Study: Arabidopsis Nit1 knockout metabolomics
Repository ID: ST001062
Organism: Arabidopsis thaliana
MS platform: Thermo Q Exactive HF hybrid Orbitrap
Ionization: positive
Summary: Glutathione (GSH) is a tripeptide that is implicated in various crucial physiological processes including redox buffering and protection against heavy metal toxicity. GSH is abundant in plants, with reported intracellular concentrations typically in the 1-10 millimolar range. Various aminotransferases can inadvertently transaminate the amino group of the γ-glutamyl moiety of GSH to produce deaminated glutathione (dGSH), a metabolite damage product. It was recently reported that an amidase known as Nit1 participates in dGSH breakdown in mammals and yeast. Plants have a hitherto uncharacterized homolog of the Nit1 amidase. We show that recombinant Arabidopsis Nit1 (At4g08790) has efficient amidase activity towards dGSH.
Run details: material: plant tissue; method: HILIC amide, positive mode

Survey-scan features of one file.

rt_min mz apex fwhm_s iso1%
8.63 360.1399 1.9e6 2 -
8.63 365.1060 1.6e6 7 -
8.63 132.6404 1.5e6 1 -
8.63 133.4832 1.4e6 2 -
8.63 129.0547 1.1e6 2 -
8.63 157.0609 9.9e5 4 -
8.64 499.1354 3.8e6 2 24
8.64 250.0745 2.9e6 4 -
8.64 268.0852 2.6e6 5 -
8.64 475.1773 2.2e6 4 -
8.64 240.0903 2.0e6 5 -
8.64 144.0657 1.8e6 13 -
8.64 360.1506 1.4e6 5 -
8.64 381.0798 1.2e6 5 -
8.64 302.1350 1.1e6 3 -
8.64 421.1026 1.1e6 2 -
8.66 385.1292 6.0e6 4 17
8.66 280.1141 1.6e6 2 -
8.66 131.0472 1.6e6 3 -
8.67 133.0682 5.4e6 2 -
8.67 131.0340 4.0e6 3 -
8.67 85.0285 2.8e6 3 -
8.67 153.0918 2.1e6 3 -
8.67 87.0633 2.0e6 3 -
8.67 105.0740 1.7e6 2 -
8.67 163.0713 1.5e6 3 -
8.67 150.2858 2.5e6 2 -
8.67 145.8846 2.4e6 2 -
8.67 425.2036 1.6e6 3 -
8.67 150.0730 1.4e6 3 -
8.67 86.0570 1.2e6 3 -
8.67 594.4000 1.1e6 2 -
8.68 218.1138 5.2e6 3 -
8.68 145.8826 2.1e6 4 -
8.68 352.1179 2.0e6 2 -
8.68 279.1012 1.9e6 3 -
8.68 293.1170 1.5e6 2 -
8.68 361.1834 1.3e6 3 -
8.68 295.0960 1.0e6 2 -
8.69 133.0685 4.6e6 2 -
